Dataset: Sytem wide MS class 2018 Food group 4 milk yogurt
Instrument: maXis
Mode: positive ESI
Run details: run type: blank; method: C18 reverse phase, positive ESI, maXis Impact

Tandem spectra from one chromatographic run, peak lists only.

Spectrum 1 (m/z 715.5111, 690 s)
+ (up to 10%): m/z 369.304, 383.313, 391.285, 405.297, 537.488, 538.489, 559.466
++ (10 to 50%): m/z 649.529
+++ (over 50%): m/z 647.523, 648.526

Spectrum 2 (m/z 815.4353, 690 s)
+ (up to 10%): m/z 369.296, 392.278, 405.303, 537.487, 559.472, 673.540, 674.565, 811.642, 812.649, 813.642
++ (10 to 50%): m/z 648.527, 649.528
+++ (over 50%): m/z 647.522

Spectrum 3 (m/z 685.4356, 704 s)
+ (up to 10%): m/z 295.891
+++ (over 50%): m/z 685.435

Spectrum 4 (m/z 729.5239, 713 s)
+ (up to 10%): m/z 90.977, 184.068, 383.311, 433.333, 467.404, 663.543, 686.385, 687.429
++ (10 to 50%): m/z 662.542, 685.429, 686.439
+++ (over 50%): m/z 661.542

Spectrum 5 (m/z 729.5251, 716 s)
+ (up to 10%): m/z 181.080, 184.074, 383.315, 405.305, 411.346, 412.345, 433.330, 439.377, 461.361, 467.403, 489.396, 559.514, 560.508, 686.437
++ (10 to 50%): m/z 663.543, 685.436
+++ (over 50%): m/z 661.535, 662.540

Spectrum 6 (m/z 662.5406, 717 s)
+ (up to 10%): m/z 311.293, 355.286, 405.303, 411.360, 433.329, 489.390
++ (10 to 50%): m/z 383.314, 439.374, 440.374, 467.409, 495.443
+++ (over 50%): m/z 662.538

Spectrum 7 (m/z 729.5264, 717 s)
+ (up to 10%): m/z 383.315, 406.305, 411.351, 412.355, 433.318, 439.383, 461.359, 467.407, 489.394, 495.448, 559.520, 686.434, 687.445, 727.615
++ (10 to 50%): m/z 662.543, 663.545, 685.439
+++ (over 50%): m/z 661.539

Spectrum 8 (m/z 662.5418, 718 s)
+ (up to 10%): m/z 124.087, 355.285, 384.318, 461.365, 468.413, 489.391, 496.445, 517.422, 523.474
++ (10 to 50%): m/z 383.316, 405.300, 411.345, 439.376, 467.405, 495.439
+++ (over 50%): m/z 662.539

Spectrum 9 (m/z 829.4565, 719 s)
+ (up to 10%): m/z 467.409, 827.649
++ (10 to 50%): m/z 559.518, 663.544
+++ (over 50%): m/z 661.539, 662.539

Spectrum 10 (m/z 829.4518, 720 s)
+ (up to 10%): m/z 383.317, 461.364, 489.389
++ (10 to 50%): m/z 663.543
+++ (over 50%): m/z 661.535, 662.542

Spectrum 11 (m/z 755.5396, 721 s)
+ (up to 10%): m/z 184.072, 383.316, 405.296, 689.555, 753.588
+++ (over 50%): m/z 687.553, 688.558

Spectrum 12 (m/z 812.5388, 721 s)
+ (up to 10%): m/z 173.078, 355.283, 383.312, 411.342, 688.562
++ (10 to 50%): m/z 662.541, 663.543, 687.556
+++ (over 50%): m/z 661.537

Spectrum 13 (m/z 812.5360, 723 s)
+ (up to 10%): m/z 173.077, 383.314, 405.300, 411.348, 664.550
++ (10 to 50%): m/z 662.543, 663.547, 687.556, 688.557
+++ (over 50%): m/z 661.541

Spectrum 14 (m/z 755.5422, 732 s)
+ (up to 10%): m/z 383.320, 405.295, 406.306, 409.328, 431.316, 437.362, 459.348, 549.486, 571.467
++ (10 to 50%): m/z 689.560
+++ (over 50%): m/z 687.555, 688.555

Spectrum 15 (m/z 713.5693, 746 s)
+ (up to 10%): m/z 109.099, 265.253, 410.333, 431.313, 432.319, 433.323, 603.535, 604.537, 625.523, 626.519
++ (10 to 50%): m/z 409.334
+++ (over 50%): m/z 713.570

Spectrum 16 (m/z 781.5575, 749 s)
+ (up to 10%): m/z 409.336, 603.538, 625.514
++ (10 to 50%): m/z 431.311, 715.571, 717.601
+++ (over 50%): m/z 713.567, 714.571

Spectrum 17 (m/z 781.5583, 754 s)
+ (up to 10%): m/z 409.335, 431.311, 432.319, 603.531, 718.604
++ (10 to 50%): m/z 715.572, 717.605
+++ (over 50%): m/z 713.572, 714.573

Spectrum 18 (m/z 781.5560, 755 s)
+ (up to 10%): m/z 183.103, 409.328, 603.534, 718.613
++ (10 to 50%): m/z 714.571, 715.573, 717.606
+++ (over 50%): m/z 713.568

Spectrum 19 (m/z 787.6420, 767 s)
+ (up to 10%): m/z 322.237, 411.346, 531.406
++ (10 to 50%): m/z 321.239, 717.602, 718.614, 785.623
+++ (over 50%): m/z 787.642

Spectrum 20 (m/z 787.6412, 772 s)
+ (up to 10%): m/z 124.086, 293.206, 322.239, 503.371, 531.403, 615.499, 718.610, 785.619
++ (10 to 50%): m/z 321.240, 717.604
+++ (over 50%): m/z 787.643

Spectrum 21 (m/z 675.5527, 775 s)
+ (up to 10%): m/z 369.300, 397.326, 405.295, 419.306, 433.332
++ (10 to 50%): m/z 565.522
+++ (over 50%): m/z 675.556

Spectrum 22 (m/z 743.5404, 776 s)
+ (up to 10%): m/z 90.980, 383.311, 397.328, 411.358
++ (10 to 50%): m/z 677.554
+++ (over 50%): m/z 675.554, 676.557

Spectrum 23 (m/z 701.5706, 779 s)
+ (up to 10%): m/z 409.332, 699.404
++ (10 to 50%): m/z 419.311
+++ (over 50%): m/z 701.569

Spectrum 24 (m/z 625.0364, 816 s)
+ (up to 10%): m/z 393.970, 455.987, 475.994, 477.988, 558.017
++ (10 to 50%): m/z 540.006, 623.032
+++ (over 50%): m/z 622.029

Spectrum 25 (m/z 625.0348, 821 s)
+ (up to 10%): m/z 393.970, 455.988, 475.993, 477.988, 558.015
++ (10 to 50%): m/z 540.005, 623.032
+++ (over 50%): m/z 622.029

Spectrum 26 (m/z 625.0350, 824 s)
+ (up to 10%): m/z 393.971, 455.987, 475.993, 477.988, 558.016
++ (10 to 50%): m/z 540.005, 623.032
+++ (over 50%): m/z 622.029

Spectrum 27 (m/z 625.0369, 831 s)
+ (up to 10%): m/z 393.969, 475.993, 477.988, 558.016
++ (10 to 50%): m/z 540.005, 623.032
+++ (over 50%): m/z 622.029

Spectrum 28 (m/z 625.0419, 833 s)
+ (up to 10%): m/z 393.970, 475.994, 477.989, 558.016
++ (10 to 50%): m/z 540.006, 623.031
+++ (over 50%): m/z 622.029
